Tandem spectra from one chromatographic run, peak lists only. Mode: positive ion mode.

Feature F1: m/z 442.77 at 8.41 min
(115.19 9)|(117.21 100)|(173.54 8)|(175.31 54)|(233.41 27)|(251.43 12)|(287.41 9)|(315.43 9)|(329.46 8)|(347.49 13)|(375.52 11)|(393.54 17)|(407.57 19)|(408.58 7)|(425.60 14)|(425.64 9)|(425.73 62)|(426.74 13)|(442.73 7)

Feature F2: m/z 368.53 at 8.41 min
(139.18 3)|(220.31 6)|(259.35 5)|(262.37 100)|(263.37 15)|(277.38 5)|(287.45 8)|(291.41 6)|(294.43 27)|(295.43 5)|(304.42 6)|(319.43 5)|(333.50 10)|(336.48 10)|(351.49 7)|(351.53 8)|(368.54 18)

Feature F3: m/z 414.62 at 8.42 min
(287.41 34)|(301.44 38)|(305.40 36)|(319.47 49)|(333.50 32)|(337.46 47)|(337.50 31)|(347.49 68)|(351.49 33)|(361.52 39)|(365.49 59)|(365.52 69)|(379.51 43)|(379.55 100)|(397.54 52)|(397.58 61)|(414.67 19)|(414.71 22)

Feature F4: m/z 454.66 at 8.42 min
(299.42 31)|(327.45 36)|(341.48 31)|(345.48 39)|(359.51 52)|(373.53 26)|(377.53 50)|(387.53 56)|(387.56 25)|(391.56 39)|(401.59 27)|(405.56 81)|(419.59 96)|(419.62 55)|(437.58 24)|(437.61 100)|(437.65 40)|(454.66 47)|(454.71 33)

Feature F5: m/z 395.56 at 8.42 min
(127.16 27)|(229.35 35)|(257.37 36)|(271.40 32)|(285.39 36)|(301.44 49)|(317.45 47)|(333.50 41)|(345.48 35)|(345.51 34)|(361.52 81)|(363.50 36)|(377.53 35)|(379.51 44)|(379.55 100)|(395.52 32)|(395.56 73)

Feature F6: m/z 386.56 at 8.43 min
(233.31 53)|(233.35 56)|(261.37 86)|(275.40 53)|(279.36 48)|(279.40 60)|(293.43 100)|(307.42 54)|(311.46 57)|(321.45 95)|(325.49 51)|(335.48 49)|(339.44 54)|(339.48 98)|(353.51 93)|(371.54 49)

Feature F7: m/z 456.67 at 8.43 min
(131.20 35)|(329.46 36)|(343.49 32)|(347.49 31)|(361.49 39)|(361.52 59)|(379.55 35)|(389.55 68)|(393.54 32)|(403.57 38)|(407.54 53)|(407.57 77)|(421.57 46)|(421.60 100)|(439.59 51)|(439.63 76)|(456.68 30)

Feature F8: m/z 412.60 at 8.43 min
(257.37 30)|(271.40 25)|(275.40 29)|(289.43 36)|(299.42 36)|(303.42 34)|(317.45 62)|(331.48 30)|(335.48 48)|(345.48 52)|(349.51 38)|(363.50 72)|(377.53 100)|(377.57 33)|(395.56 81)|(395.60 25)|(412.69 25)|(412.73 49)

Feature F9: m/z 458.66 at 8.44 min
(287.41 33)|(291.41 33)|(315.43 43)|(319.43 32)|(333.46 66)|(347.49 52)|(351.49 31)|(361.49 46)|(365.52 59)|(375.52 39)|(379.51 48)|(393.54 99)|(407.57 32)|(411.57 97)|(425.60 100)|(443.63 36)

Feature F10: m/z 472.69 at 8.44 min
(299.42 35)|(317.45 36)|(345.48 44)|(359.51 37)|(363.50 42)|(377.53 73)|(387.53 38)|(391.53 40)|(395.56 37)|(405.56 88)|(405.59 34)|(409.59 35)|(419.59 39)|(423.58 98)|(437.61 100)|(437.65 46)|(455.64 55)|(472.69 17)|(472.74 25)|(472.78 27)

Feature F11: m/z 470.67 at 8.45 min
(215.34 100)|(315.44 35)|(343.46 41)|(357.52 33)|(361.49 37)|(375.52 64)|(393.54 40)|(403.54 55)|(403.58 48)|(407.57 39)|(417.60 38)|(421.57 85)|(421.60 49)|(435.60 85)|(435.63 97)|(453.63 75)|(453.66 52)|(470.67 25)|(470.70 25)|(470.76 18)

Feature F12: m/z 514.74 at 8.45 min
(359.51 34)|(387.53 48)|(401.56 37)|(405.56 37)|(419.59 59)|(429.58 37)|(433.58 39)|(433.61 36)|(447.57 34)|(447.61 81)|(447.64 43)|(461.64 46)|(461.67 39)|(465.60 34)|(465.64 70)|(465.67 38)|(466.64 36)|(479.63 44)|(479.67 100)|(479.70 82)|(480.67 55)|(480.71 24)|(497.69 49)|(498.70 29)|(514.83 26)

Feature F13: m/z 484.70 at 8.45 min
(329.46 32)|(343.49 31)|(357.49 33)|(371.52 43)|(375.52 39)|(389.55 52)|(403.57 33)|(407.57 34)|(417.57 68)|(417.60 34)|(421.60 38)|(431.60 33)|(431.63 37)|(435.60 87)|(435.63 34)|(449.63 100)|(449.66 69)|(450.67 15)|(467.65 69)|(467.69 40)|(468.66 22)|(484.70 22)|(484.75 17)

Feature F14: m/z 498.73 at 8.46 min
(371.52 45)|(385.55 39)|(389.54 38)|(399.54 33)|(403.54 33)|(403.57 43)|(413.57 37)|(417.57 36)|(417.60 33)|(431.60 61)|(445.63 51)|(445.66 34)|(449.59 49)|(449.63 73)|(449.66 20)|(450.63 31)|(463.62 46)|(463.66 100)|(463.69 42)|(464.66 46)|(481.65 37)|(481.68 59)|(482.69 24)|(498.73 21)

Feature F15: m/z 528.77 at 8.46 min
(127.16 100)|(145.19 34)|(229.37 33)|(373.50 19)|(401.56 17)|(415.55 16)|(415.59 23)|(419.55 22)|(419.58 20)|(433.58 23)|(443.61 21)|(447.57 17)|(447.61 18)|(451.64 17)|(461.60 31)|(461.64 37)|(462.68 13)|(465.64 16)|(475.67 16)|(475.70 12)|(476.67 13)|(479.63 43)|(479.67 28)|(480.67 12)|(493.66 31)|(493.70 45)|(493.73 24)|(494.66 18)|(494.70 24)|(511.69 25)|(511.72 21)|(512.69 12)|(512.73 22)|(528.73 28)|(528.82 13)|(528.86 17)

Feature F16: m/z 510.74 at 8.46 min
(173.54 22)|(355.51 21)|(383.53 21)|(397.56 21)|(401.56 25)|(415.55 24)|(415.59 40)|(429.62 32)|(429.65 13)|(433.62 27)|(443.61 55)|(447.65 22)|(457.64 33)|(457.68 35)|(461.60 31)|(461.64 56)|(461.67 17)|(462.64 22)|(475.67 100)|(475.70 50)|(476.67 35)|(478.68 14)|(479.63 24)|(479.67 19)|(493.66 26)|(493.70 80)|(493.73 29)|(494.66 15)|(494.70 28)|(510.70 27)|(510.74 31)|(510.78 16)|(510.82 20)

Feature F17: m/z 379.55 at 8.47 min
(232.31 44)|(241.36 44)|(250.33 47)|(259.39 38)|(285.43 40)|(287.41 42)|(299.46 38)|(301.44 67)|(319.47 48)|(345.51 75)|(347.49 45)|(361.52 52)|(363.50 53)|(363.54 95)|(379.51 85)|(379.55 100)

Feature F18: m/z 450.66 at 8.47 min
(313.45 34)|(341.48 41)|(357.49 37)|(357.52 48)|(373.53 37)|(375.52 36)|(385.55 41)|(389.55 34)|(401.56 35)|(403.54 46)|(417.57 55)|(417.60 100)|(433.61 49)|(433.70 22)|(434.62 45)|(434.65 24)|(435.60 92)|(435.63 85)

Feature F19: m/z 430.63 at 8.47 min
(261.37 32)|(303.42 52)|(317.45 43)|(321.45 41)|(331.45 34)|(335.48 69)|(349.47 33)|(353.47 30)|(353.51 41)|(363.50 88)|(367.54 45)|(381.50 39)|(381.53 100)|(395.56 90)|(413.55 33)|(413.59 69)|(430.72 49)|(430.76 16)

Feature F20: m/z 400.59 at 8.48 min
(245.36 44)|(259.39 34)|(273.38 45)|(277.42 39)|(287.41 40)|(291.41 41)|(305.44 75)|(323.43 34)|(323.47 59)|(333.46 75)|(337.50 35)|(347.49 36)|(351.49 95)|(365.52 100)|(365.56 35)|(383.55 78)

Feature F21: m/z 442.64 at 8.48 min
(317.45 47)|(331.48 44)|(335.48 42)|(349.47 46)|(349.51 54)|(359.50 41)|(363.50 42)|(367.50 45)|(367.54 41)|(377.53 88)|(391.56 45)|(395.53 69)|(395.56 79)|(409.56 45)|(409.59 100)|(427.62 62)

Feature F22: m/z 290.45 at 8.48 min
(107.19 13)|(111.15 2)|(111.15 35)|(111.19 41)|(125.22 36)|(135.21 23)|(136.18 2)|(153.24 39)|(157.21 18)|(157.24 10)|(163.24 15)|(167.27 10)|(171.27 100)|(195.29 11)|(199.29 26)|(213.32 21)|(223.32 9)|(241.35 90)|(273.40 18)

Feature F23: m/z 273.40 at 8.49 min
(69.10 7)|(97.16 14)|(107.19 40)|(111.15 56)|(111.19 61)|(125.22 60)|(129.18 14)|(135.21 53)|(153.24 64)|(157.21 33)|(157.24 21)|(163.24 30)|(171.27 100)|(175.19 24)|(181.27 18)|(187.20 23)|(199.29 27)|(213.32 16)|(215.26 28)|(241.35 40)|(273.34 5)|(273.42 19)

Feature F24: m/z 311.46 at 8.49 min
(151.23 40)|(173.27 39)|(177.27 38)|(191.30 46)|(201.29 35)|(209.32 49)|(217.34 60)|(219.32 48)|(233.35 61)|(237.35 37)|(261.37 51)|(263.39 100)|(277.42 42)|(279.40 56)|(281.42 76)|(293.43 35)

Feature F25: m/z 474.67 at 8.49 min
(109.17 24)|(173.54 67)|(177.27 24)|(317.42 26)|(331.45 22)|(335.45 22)|(349.48 30)|(367.50 25)|(391.53 23)|(409.56 44)|(417.57 22)|(422.69 37)|(427.59 29)|(440.72 100)|(441.62 33)|(445.59 25)|(445.63 22)|(458.68 25)|(459.62 28)|(459.66 89)|(459.69 28)

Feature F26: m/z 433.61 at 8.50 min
(189.28 14)|(201.29 14)|(247.34 15)|(295.43 15)|(307.42 14)|(313.45 15)|(355.51 17)|(367.50 15)|(371.55 14)|(373.53 15)|(393.54 14)|(415.59 15)|(416.59 17)|(417.60 19)|(433.58 71)|(433.61 100)|(433.65 18)|(433.70 15)

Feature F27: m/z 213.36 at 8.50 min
(55.07 1)|(61.09 2)|(67.12 17)|(69.10 1)|(79.13 14)|(81.15 17)|(85.04 1)|(91.14 34)|(93.16 32)|(97.16 36)|(107.19 16)|(111.19 33)|(119.20 100)|(133.23 24)|(135.25 52)|(137.23 24)|(149.28 22)|(159.27 33)|(177.30 74)|(195.33 78)

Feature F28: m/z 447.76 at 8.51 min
(81.15 2)|(107.19 3)|(170.29 6)|(173.54 5)|(184.32 13)|(203.34 4)|(210.36 5)|(216.39 13)|(381.53 4)|(399.56 3)|(407.57 3)|(429.74 19)|(430.62 3)|(430.74 3)|(431.60 5)|(431.63 4)|(447.61 13)|(447.64 6)|(447.69 2)|(447.74 5)|(447.77 100)

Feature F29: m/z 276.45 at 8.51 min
(69.10 4)|(107.19 11)|(111.15 36)|(111.19 10)|(115.15 9)|(121.22 19)|(135.25 13)|(145.25 16)|(153.28 16)|(163.27 45)|(181.30 61)|(191.30 64)|(209.32 41)|(216.32 14)|(227.35 100)|(235.37 12)|(241.38 27)|(245.38 36)

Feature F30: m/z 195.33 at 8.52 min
(55.07 3)|(61.09 2)|(69.10 3)|(73.01 3)|(79.13 27)|(81.11 4)|(81.15 21)|(91.14 45)|(93.16 39)|(97.16 33)|(107.19 20)|(109.17 57)|(110.07 4)|(111.19 29)|(114.08 11)|(119.20 100)|(121.22 20)|(123.20 41)|(132.10 2)|(135.25 47)|(137.23 27)|(159.27 31)|(177.30 47)|(195.33 55)

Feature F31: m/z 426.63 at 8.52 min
(299.42 28)|(317.45 34)|(331.48 55)|(345.51 32)|(349.47 29)|(349.51 36)|(359.50 63)|(363.54 39)|(373.53 32)|(377.50 39)|(377.53 75)|(391.53 35)|(391.56 100)|(409.55 51)|(409.59 99)|(426.63 32)|(426.72 14)

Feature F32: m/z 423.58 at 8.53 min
(301.44 22)|(329.46 32)|(345.47 21)|(347.49 27)|(357.49 24)|(361.52 27)|(375.52 42)|(389.55 58)|(389.58 22)|(391.53 27)|(405.56 21)|(405.59 20)|(407.57 75)|(407.61 26)|(423.58 74)|(423.62 25)|(423.67 100)

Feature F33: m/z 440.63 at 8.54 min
(331.45 46)|(345.48 53)|(345.51 41)|(363.50 66)|(373.50 53)|(373.53 50)|(377.53 49)|(377.57 40)|(387.56 42)|(391.53 85)|(391.56 66)|(405.56 85)|(405.59 99)|(423.58 100)|(423.62 71)|(440.63 41)|(440.67 25)|(440.72 22)

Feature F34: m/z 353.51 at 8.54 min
(173.27 47)|(187.30 37)|(215.32 57)|(219.32 36)|(229.35 36)|(233.35 54)|(243.34 37)|(261.37 42)|(275.40 58)|(291.45 45)|(293.43 41)|(319.47 60)|(321.45 38)|(335.48 38)|(337.50 74)|(353.51 100)

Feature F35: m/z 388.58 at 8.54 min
(99.14 30)|(173.27 25)|(219.32 33)|(233.35 36)|(261.37 40)|(279.36 27)|(279.40 31)|(293.43 57)|(307.42 33)|(311.46 30)|(321.45 61)|(339.44 28)|(339.48 60)|(353.51 56)|(388.56 35)|(388.59 43)|(388.67 100)

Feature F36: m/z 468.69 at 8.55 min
(313.45 25)|(341.48 30)|(355.51 31)|(359.51 33)|(373.53 51)|(387.56 27)|(391.56 44)|(401.56 55)|(405.59 27)|(415.59 38)|(419.55 38)|(419.59 76)|(433.58 32)|(433.62 100)|(433.65 47)|(451.61 40)|(451.64 87)|(451.68 26)|(468.65 25)|(468.69 36)|(468.76 16)

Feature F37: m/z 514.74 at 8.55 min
(215.34 100)|(387.53 19)|(401.56 19)|(405.56 18)|(415.55 16)|(419.59 26)|(429.58 15)|(429.62 18)|(433.58 22)|(437.62 19)|(447.61 42)|(447.64 22)|(461.64 19)|(461.67 19)|(462.68 10)|(465.60 19)|(465.64 48)|(465.67 12)|(466.64 21)|(479.67 57)|(479.70 26)|(480.67 24)|(480.71 13)|(497.66 13)|(497.70 27)|(497.79 12)|(498.70 17)|(514.83 20)

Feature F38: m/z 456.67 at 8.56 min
(131.20 100)|(301.44 31)|(329.46 34)|(343.49 38)|(347.49 37)|(361.52 51)|(379.55 34)|(389.55 63)|(393.58 36)|(403.57 38)|(407.54 40)|(407.57 69)|(421.57 35)|(421.60 98)|(439.60 43)|(439.63 74)|(439.73 16)|(456.68 20)

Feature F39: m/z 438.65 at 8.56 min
(315.47 28)|(325.47 27)|(329.46 41)|(343.49 51)|(357.52 27)|(361.52 38)|(371.52 45)|(375.55 43)|(385.55 29)|(389.55 65)|(403.57 92)|(403.61 28)|(421.57 43)|(421.60 100)|(438.61 27)|(438.65 40)

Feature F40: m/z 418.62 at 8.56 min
(201.31 57)|(245.36 40)|(249.36 39)|(277.38 52)|(291.41 60)|(309.40 41)|(309.44 50)|(319.43 46)|(323.47 81)|(351.49 79)|(369.48 44)|(369.52 77)|(383.55 61)|(386.57 40)|(418.60 100)|(418.63 54)|(418.67 30)|(418.71 49)

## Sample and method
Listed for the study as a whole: Synechococcus, environmental samples
Instrument: Orbitrap ID-X
Study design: Interlaboratory comparison of LC-MS analysis of marine dissolved organic matter and algal extracts. Samples include algal extracts (A), a mixture (M), and dilutions/mixtures thereof, with blanks and QC mixes measured in triplicate in positive mode.
Extract: PPL solid-phase extraction
Method: Orbitrap ID-X, positive mode, MS2
Data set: DOM Interlab-LCMS 2021 - lab13
Repository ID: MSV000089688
